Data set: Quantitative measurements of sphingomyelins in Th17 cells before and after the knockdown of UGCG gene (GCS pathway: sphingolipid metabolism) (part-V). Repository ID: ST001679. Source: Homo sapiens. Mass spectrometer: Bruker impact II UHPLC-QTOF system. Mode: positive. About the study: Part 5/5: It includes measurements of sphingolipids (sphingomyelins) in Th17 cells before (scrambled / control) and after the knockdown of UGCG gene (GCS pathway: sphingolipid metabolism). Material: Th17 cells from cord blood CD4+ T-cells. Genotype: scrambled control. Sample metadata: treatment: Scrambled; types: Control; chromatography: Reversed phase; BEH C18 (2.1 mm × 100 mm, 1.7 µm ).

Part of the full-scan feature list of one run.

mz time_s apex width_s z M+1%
782.374 383 2.2e5 4 1 50
679.426 383 1.0e5 4 1 45
631.562 383 7.2e4 6 1 42
834.593 383 2.1e4 5 1 52
623.364 383 2.0e4 4 1 40
717.382 383 1.6e4 5 1 59
758.374 383 1.2e4 4 1 45
741.348 383 1.2e4 4 1 51
692.518 384 1.5e5 4 1 41
748.580 384 9.6e4 4 1 44
788.538 384 1.7e4 17 1 46
714.500 384 1.2e4 4 1 43
684.199 384 1.4e5 4 1 64
369.349 385 4.0e4 5 1 30
726.539 386 6.4e4 4 1 46
800.611 386 1.2e4 6 1 55
794.564 386 1.2e4 4 1 53
796.615 387 1.3e4 5 1 49
774.596 387 5.5e4 9 1 50
778.570 387 2.2e4 5 1 53
838.627 388 2.0e4 5 1 58
756.527 388 1.8e4 4 1 46
718.569 388 1.2e5 4 1 46
740.552 388 1.4e4 5 1 47
814.554 389 1.3e4 22 - -
770.564 390 2.3e5 5 1 47
752.554 390 1.2e5 4 1 48
792.546 390 2.1e4 5 1 46
565.397 390 1.3e4 5 1 40
784.557 391 4.5e4 5 1 45
772.616 391 3.6e4 8 1 50
808.522 391 2.8e4 5 1 47
746.601 391 5.8e5 5 1 47
768.583 391 5.0e4 5 1 50
733.616 392 1.5e4 5 1 46
720.586 393 1.5e6 4 1 44
742.567 393 1.3e5 4 1 42
758.541 393 1.0e5 5 1 43
782.507 393 2.4e4 5 1 46
584.521 393 1.8e4 5 1 39
605.452 394 3.7e4 6 1 39
647.460 394 3.0e4 6 1 41
589.476 394 2.1e4 7 1 49
579.434 394 3.4e4 4 1 37
626.531 394 3.0e4 5 1 43
563.461 394 1.7e4 4 1 37
796.580 395 1.1e5 4 1 47
600.516 395 6.2e4 4 1 40
702.539 396 4.7e5 4 1 44
621.445 396 5.8e4 4 1 38
724.521 396 4.4e4 4 1 45
732.549 396 2.2e4 5 1 47
631.468 396 1.8e4 7 1 41
676.523 397 6.0e4 4 1 44
728.554 398 6.1e4 8 1 44
770.565 399 5.8e4 4 1 49
548.500 399 1.4e5 4 1 36
814.627 399 1.1e5 7 1 51
569.429 399 8.5e4 4 1 42
475.411 399 3.2e4 4 1 33
553.456 399 1.7e4 4 1 43
634.422 399 1.6e4 4 1 40
593.395 399 1.6e4 4 1 39
840.642 399 1.4e4 7 1 55
579.414 400 3.1e4 8 1 44
419.349 400 2.5e4 4 1 30
563.440 400 1.7e4 6 1 39
788.612 400 1.6e6 5 1 48
810.593 400 1.2e5 4 1 49
826.567 400 8.9e4 5 1 49
850.533 400 5.2e4 5 1 48
369.348 400 3.4e4 12 1 29
878.580 400 1.5e4 5 1 48
705.555 400 1.3e4 9 1 29
762.596 401 8.7e5 4 1 46
784.578 401 7.2e4 4 1 46
800.552 401 5.3e4 4 1 45
824.518 401 1.8e4 4 1 48
678.539 402 2.4e4 4 1 44
754.570 402 5.1e4 5 1 49
833.645 403 1.4e4 5 1 51
811.664 403 1.6e5 5 1 53
785.648 403 3.4e4 6 1 52
758.217 406 4.0e5 4 1 72
780.586 406 2.5e4 5 1 49
803.113 406 1.7e4 4 1 72
746.565 407 8.9e5 4 1 46
768.547 407 7.8e4 5 1 45
759.633 407 7.6e4 5 1 47
605.546 407 2.7e4 4 1 40
790.532 407 1.6e4 3 1 48
784.520 407 1.3e4 5 1 48
703.570 407 1.2e4 150 1 49
720.549 408 8.7e4 4 1 43
368.256 408 7.1e4 126 1 24
384.230 408 4.4e4 70 1 26
772.580 409 3.7e4 9 1 50
683.497 410 2.1e4 4 1 44
473.317 412 1.5e5 4 1 32
573.213 412 1.4e4 4 1 33
